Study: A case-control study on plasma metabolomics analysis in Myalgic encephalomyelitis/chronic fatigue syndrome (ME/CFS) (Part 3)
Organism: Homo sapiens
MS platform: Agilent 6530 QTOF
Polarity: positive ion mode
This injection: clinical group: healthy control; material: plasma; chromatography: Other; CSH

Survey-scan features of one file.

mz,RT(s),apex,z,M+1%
308.207,628,2.6e3,-,-
126.110,628,2.5e3,-,-
1684.461,628,9.1e3,1,128
870.704,628,5.3e3,-,-
303.308,628,4.3e3,-,-
995.660,628,4.1e3,-,-
275.276,628,4.0e3,-,-
697.594,629,4.7e3,-,-
883.757,629,3.8e3,-,-
390.284,629,3.2e3,-,-
976.830,629,5.6e3,-,-
350.252,629,3.8e3,-,-
983.894,629,2.4e3,-,-
884.820,630,2.4e3,-,-
870.715,630,5.4e3,-,-
230.138,630,5.0e3,-,-
997.663,630,3.3e3,-,-
1053.618,630,2.9e3,-,-
228.105,631,5.3e3,-,-
381.285,631,3.1e3,-,-
996.663,631,2.8e3,-,-
258.098,631,5.5e3,-,-
941.826,632,9.6e3,-,-
963.717,632,7.0e3,-,-
977.824,632,6.1e3,1,60
974.887,632,5.4e3,-,-
857.754,632,3.4e3,1,74
350.257,632,4.7e3,-,-
922.739,633,4.9e3,-,-
938.810,633,5.9e3,-,-
368.269,633,3.3e3,-,-
912.800,634,1.1e4,-,-
964.723,634,5.1e3,-,-
1425.388,634,5.1e3,1,128
1424.391,634,3.5e3,-,-
136.063,634,3.1e3,-,-
242.223,635,3.6e3,-,-
159.027,635,2.5e3,-,-
834.761,635,2.4e3,1,82
548.928,635,3.1e3,-,-
199.173,635,2.8e3,-,-
671.576,636,3.5e3,-,-
381.280,636,4.1e3,-,-
138.125,636,3.9e3,-,-
592.956,636,3.4e3,-,-
239.149,636,2.4e3,-,-
810.754,637,1.2e4,1,53
1020.893,637,6.3e3,1,91
842.733,637,4.1e3,-,-
136.065,637,3.2e3,-,-
166.103,637,2.5e3,-,-
751.562,637,9.8e3,1,27
860.770,637,6.7e3,1,76
256.819,637,3.7e3,-,-
680.636,637,3.4e3,-,-
249.252,637,2.9e3,-,-
681.634,638,2.5e3,-,-
390.283,638,2.5e3,-,-
841.725,638,6.4e3,-,-
413.266,638,5.0e3,-,-
866.801,638,2.7e3,-,-
1035.906,638,2.5e3,-,-
532.901,639,5.7e3,-,-
238.211,639,4.4e3,-,-
738.709,639,3.3e3,-,-
1034.910,639,3.2e3,1,77
736.693,639,3.2e3,-,-
921.865,639,1.0e4,1,46
520.885,639,6.6e3,-,-
750.709,639,6.5e3,-,-
977.833,639,4.6e3,-,-
338.093,639,4.3e3,-,-
606.978,639,3.1e3,-,-
948.884,640,9.7e3,1,22
935.873,640,5.0e3,-,-
654.617,640,4.0e3,1,48
881.811,640,3.1e3,-,-
869.739,640,2.8e3,-,-
752.726,640,3.2e3,-,-
949.879,640,2.9e3,-,-
893.762,641,1.2e4,-,-
240.227,641,1.2e4,-,-
868.744,641,9.0e3,1,40
894.778,641,7.9e3,-,-
559.950,641,4.9e3,-,-
140.903,641,2.8e3,-,-
267.255,641,6.3e3,-,-
551.928,641,4.7e3,-,-
138.126,641,3.7e3,-,-
209.237,641,2.7e3,-,-
214.193,642,1.2e4,-,-
138.906,642,4.0e3,-,-
957.838,642,3.9e3,-,-
521.896,642,2.5e3,-,-
281.169,642,2.4e3,-,-
974.902,643,7.9e3,-,-
550.627,643,3.6e3,1,42
440.214,643,3.5e3,-,-
1036.925,643,3.5e3,1,68
607.975,643,2.4e3,-,-
435.320,644,3.9e3,-,-
381.284,644,3.7e3,-,-
200.075,644,3.1e3,-,-
562.951,644,7.5e3,-,-
187.059,644,6.9e3,-,-
535.912,644,5.8e3,-,-
252.227,644,3.8e3,-,-
199.172,644,3.2e3,-,-
524.880,644,3.1e3,-,-
255.236,645,7.6e3,-,-
426.198,645,5.3e3,-,-
508.864,645,2.8e3,-,-
197.177,645,8.4e3,-,-
453.227,645,7.8e3,1,23
1022.909,645,6.7e3,1,84
694.649,645,3.6e3,-,-
302.146,645,3.4e3,-,-
338.091,645,3.1e3,-,-
254.822,645,3.0e3,-,-
196.864,645,2.8e3,-,-
352.110,645,2.6e3,-,-
533.906,646,3.0e3,-,-
134.101,646,2.9e3,-,-
238.209,646,3.0e3,-,-
954.840,647,1.3e4,1,37
982.878,647,7.6e3,1,64
968.856,647,6.8e3,1,72
238.214,647,3.6e3,-,-
1037.934,647,3.5e3,-,-
606.972,647,3.3e3,-,-
242.223,647,3.9e3,-,-
135.083,648,6.6e3,-,-
910.860,648,3.5e3,-,-
866.818,648,3.1e3,-,-
536.912,648,2.5e3,-,-
914.817,649,9.4e3,-,-
890.822,649,6.3e3,-,-
975.903,649,2.7e3,-,-
896.860,649,6.3e3,-,-
886.849,649,2.7e3,1,55
1688.522,650,8.0e3,-,-
1690.526,650,6.6e3,1,49
916.848,650,3.6e3,-,-
915.713,650,3.0e3,-,-
982.894,650,2.9e3,-,-
1691.523,650,2.6e3,-,-
559.959,650,3.8e3,-,-
978.861,650,3.5e3,-,-
748.050,650,3.1e3,-,-
150.027,650,2.6e3,-,-
899.755,651,7.0e3,-,-
913.711,651,4.8e3,-,-
848.792,651,3.4e3,-,-
980.851,651,3.0e3,1,56
695.662,651,2.9e3,2,67
560.960,651,2.7e3,-,-
1000.693,651,2.4e3,-,-
890.833,651,6.2e3,-,-
942.739,651,4.9e3,-,-
997.685,651,4.5e3,1,78
577.527,651,4.4e3,-,-
937.901,651,4.1e3,-,-
1498.439,651,4.1e3,1,148
859.783,651,3.0e3,-,-
675.609,651,2.6e3,-,-
667.634,651,2.6e3,-,-
893.846,652,1.0e4,-,-
1689.526,652,9.7e3,-,-
871.728,652,7.3e3,1,82
258.100,652,4.7e3,-,-
1057.645,652,3.9e3,-,-
300.291,652,3.9e3,-,-
136.065,652,3.6e3,-,-
912.886,652,3.2e3,1,61
778.601,652,2.6e3,-,-
135.085,652,5.7e3,-,-
228.107,652,5.6e3,-,-
242.122,652,5.4e3,-,-
830.744,652,4.4e3,-,-
642.629,652,4.3e3,1,63
979.846,652,3.9e3,-,-
651.614,652,3.6e3,-,-
752.577,652,2.6e3,-,-
964.906,652,2.5e3,-,-
465.380,652,2.5e3,-,-
950.906,653,1.2e4,-,-
300.148,653,8.1e3,-,-
562.960,653,5.5e3,-,-
350.259,653,4.3e3,-,-
159.032,653,2.6e3,-,-
578.530,653,2.5e3,-,-
195.125,653,4.6e3,-,-
281.166,653,3.8e3,-,-
1022.975,653,3.1e3,-,-
884.782,654,1.2e4,1,27
941.735,654,8.5e3,-,-
943.853,654,7.8e3,-,-
535.920,654,4.1e3,-,-
999.692,654,3.3e3,-,-
1055.652,654,3.0e3,-,-
